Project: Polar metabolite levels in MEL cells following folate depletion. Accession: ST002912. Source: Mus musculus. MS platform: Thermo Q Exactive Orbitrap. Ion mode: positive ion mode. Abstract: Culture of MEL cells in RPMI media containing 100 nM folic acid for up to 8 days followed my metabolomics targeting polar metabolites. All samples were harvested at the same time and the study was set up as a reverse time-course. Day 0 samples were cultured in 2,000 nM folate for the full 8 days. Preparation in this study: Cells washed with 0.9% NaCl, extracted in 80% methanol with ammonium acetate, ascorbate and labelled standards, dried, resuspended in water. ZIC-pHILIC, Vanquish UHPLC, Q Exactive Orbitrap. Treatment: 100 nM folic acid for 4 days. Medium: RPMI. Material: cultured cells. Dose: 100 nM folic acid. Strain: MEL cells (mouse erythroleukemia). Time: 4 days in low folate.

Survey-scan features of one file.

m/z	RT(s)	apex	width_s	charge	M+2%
139.018	204	1.5e5	21	-	-
125.107	204	6.2e4	66	-	-
160.181	204	5.7e4	29	-	-
180.102	205	6.7e4	16	-	-
648.461	205	6.7e4	32	-	-
308.091	205	6.2e4	18	-	-
300.091	205	5.5e4	10	-	-
850.785	207	6.3e4	13	-	-
166.107	207	5.9e4	15	-	-
144.927	208	1.7e5	135	-	-
212.149	208	9.4e4	28	-	-
184.133	208	5.7e4	25	-	-
185.092	210	6.0e5	22	1	-
755.538	210	6.4e4	12	-	-
200.128	210	6.4e4	31	-	-
752.516	210	5.8e4	29	-	-
81.394	210	5.7e4	10	-	-
248.237	211	8.0e4	31	-	-
140.082	211	5.7e4	12	-	-
124.087	213	6.0e5	18	-	-
149.013	213	9.2e4	137	-	-
377.145	214	6.9e5	21	-	-
289.019	214	7.0e4	13	-	-
229.236	214	6.8e4	6	-	-
157.072	214	6.7e4	10	-	-
284.107	214	6.2e4	15	-	-
242.223	214	5.8e4	12	-	-
790.536	214	5.8e4	7	-	-
287.233	214	5.7e4	10	-	-
100.039	216	3.4e5	16	-	-
210.079	216	1.1e5	25	-	-
255.137	216	7.7e4	26	-	-
297.058	217	2.3e5	252	-	-
273.045	217	2.0e5	16	-	-
145.097	217	1.4e5	19	-	-
304.259	217	1.3e5	43	-	-
317.113	217	9.8e4	22	-	-
173.038	217	7.6e4	13	-	-
757.556	217	6.3e4	20	-	-
275.233	217	6.2e4	31	-	-
390.204	217	6.1e4	18	-	-
769.555	217	6.1e4	6	-	-
399.127	217	6.0e4	18	-	-
251.064	217	5.8e4	3	-	-
283.103	217	4.6e5	19	-	-
229.154	218	4.6e5	34	1	-
113.035	218	2.2e5	13	-	-
121.040	218	1.7e5	18	-	-
124.076	218	1.0e5	6	-	-
397.379	218	9.4e4	37	-	-
344.181	218	9.4e4	16	-	-
143.040	218	6.5e4	34	-	-
833.587	218	5.7e4	6	-	-
272.138	218	5.7e4	12	-	-
81.394	218	5.6e4	16	-	-
812.670	218	5.6e4	19	-	-
113.071	220	7.6e5	15	1	-
85.076	220	2.0e5	13	-	-
328.161	220	1.6e5	16	-	-
378.149	220	1.3e5	19	-	-
125.082	220	1.0e5	72	-	-
233.149	220	1.0e5	37	-	-
394.134	220	9.5e4	30	-	-
355.116	220	9.3e4	72	-	-
389.239	220	8.2e4	24	-	-
336.311	220	7.1e4	22	-	-
250.051	220	6.9e4	35	-	-
112.076	220	6.6e4	66	-	-
258.170	220	6.3e4	9	-	-
716.521	220	5.7e4	10	-	-
282.221	220	5.6e4	7	-	-
117.066	220	5.4e4	15	-	-
279.134	220	5.4e4	18	-	-
139.050	221	2.7e5	20	-	-
171.078	221	1.5e5	12	-	-
116.071	221	1.1e5	54	-	-
134.060	221	9.3e4	13	-	-
146.027	221	8.8e4	23	-	-
156.138	221	7.3e4	38	-	-
550.629	221	6.9e4	45	-	-
142.086	221	5.6e4	16	-	-
100.112	223	7.0e4	86	-	-
312.130	224	1.8e5	18	-	-
124.039	224	1.5e5	22	-	-
196.077	224	9.0e4	13	-	-
158.137	224	8.7e4	127	-	-
257.153	224	6.4e4	28	-	-
253.979	224	5.3e4	4	-	-
151.061	226	6.4e4	12	-	-
153.051	226	5.5e4	19	-	-
254.160	227	6.2e4	18	-	-
150.055	230	5.8e5	16	1	-
241.093	230	5.2e5	19	-	-
130.059	230	1.2e5	25	-	-
167.082	230	1.0e5	35	-	-
243.206	230	8.9e4	37	-	-
343.113	230	5.4e4	15	-	-
157.072	232	9.0e4	15	-	-
248.237	232	6.8e4	6	-	-
209.102	233	6.3e4	28	-	-
238.093	235	2.2e5	18	-	-
274.139	235	1.7e5	40	-	-
129.102	235	7.8e4	101	-	-
163.133	235	6.7e4	63	-	-
156.102	235	5.7e4	35	-	-
170.092	235	5.6e4	16	-	-
269.161	236	7.5e4	28	-	-
168.123	236	6.9e4	19	-	-
157.170	239	1.7e5	73	-	-
262.201	239	9.3e4	21	-	-
119.085	239	7.4e4	34	-	-
796.618	239	5.4e4	12	-	-
319.197	240	2.4e5	40	1	-
229.097	242	3.0e5	23	-	-
731.542	242	6.8e4	13	-	-
357.213	242	5.7e4	19	-	-
203.183	243	6.1e4	60	-	-
256.227	243	6.0e4	66	-	-
180.102	245	7.3e4	64	-	-
294.121	245	5.7e4	13	-	-
78.956	245	5.5e4	16	-	-
200.128	245	5.4e4	28	-	-
227.102	246	7.8e4	45	-	-
128.071	246	7.0e4	41	-	-
180.087	249	1.6e5	31	-	-
296.135	249	1.0e5	16	-	-
251.077	251	2.3e5	16	-	-
112.050	251	2.2e5	22	-	-
249.062	251	9.5e4	13	-	-
306.300	251	6.4e4	40	-	-
464.206	251	6.1e4	35	-	-
198.185	251	5.4e4	9	-	-
157.097	252	6.2e4	28	-	-
125.107	252	5.8e4	10	-	-
74.060	252	5.8e4	32	-	-
203.103	255	5.7e5	38	1	-
258.108	255	4.6e5	19	1	-
152.057	255	3.6e5	29	-	-
264.144	255	3.4e5	38	1	-
242.222	255	1.0e5	69	-	-
349.208	255	9.2e4	43	-	-
143.040	255	6.6e4	35	-	-
140.057	255	6.5e4	16	-	-
139.018	255	5.8e4	20	-	-
390.203	255	5.8e4	4	-	-
248.160	257	6.0e5	39	-	-
242.175	257	5.5e4	9	-	-
246.133	258	9.1e4	53	-	-
148.982	258	8.1e4	19	-	-
172.097	258	6.6e4	61	-	-
140.082	258	6.4e4	12	-	-
249.164	260	6.7e4	28	-	-
164.067	260	6.3e4	9	-	-
114.055	261	6.5e4	45	-	-
180.065	262	4.7e5	28	-	-
174.076	262	2.8e5	19	-	-
647.458	262	1.8e5	211	1	-
219.134	262	1.2e5	44	-	-
130.050	264	2.5e5	20	-	-
189.123	264	1.9e5	63	-	-
155.081	264	1.9e5	31	-	-
176.038	264	5.6e4	7	-	-
191.048	265	6.6e5	31	1	-
175.108	265	1.7e5	19	-	-
173.128	265	7.0e4	17	-	-
264.082	265	6.6e4	15	-	-
220.103	265	6.4e4	12	-	-
138.034	267	4.3e5	25	-	-
369.149	267	2.9e5	38	1	-
155.107	267	8.2e4	51	-	-
228.123	267	7.0e4	45	-	-
82.014	267	6.4e4	51	-	-
155.118	267	6.4e4	50	-	-
314.269	267	6.1e4	12	-	-
340.348	267	5.6e4	20	-	-
298.114	268	6.3e5	20	-	-
172.133	268	3.6e5	413	-	-
265.175	268	3.0e5	23	-	-
220.107	268	2.1e5	38	-	-
291.172	268	1.5e5	34	-	-
258.074	268	1.0e5	19	-	-
90.055	268	1.0e5	51	-	-
206.066	268	7.8e4	54	-	-
368.153	268	7.5e4	38	-	-
178.053	268	7.3e4	9	-	-
811.667	268	6.6e4	13	-	-
283.190	268	5.5e4	13	-	-
202.107	270	3.2e5	41	-	-
229.199	270	2.1e5	237	-	-
260.160	270	9.3e4	28	-	-
98.096	270	7.4e4	91	-	-
211.200	270	6.8e4	51	-	-
305.171	270	6.5e4	17	-	-
145.097	270	5.8e4	6	-	-
170.118	270	5.6e4	19	-	-
196.083	271	4.4e5	17	-	-
353.120	271	3.8e5	291	-	-
218.139	271	1.9e5	25	-	-
246.114	271	1.7e5	31	-	-
217.082	271	1.2e5	17	-	-
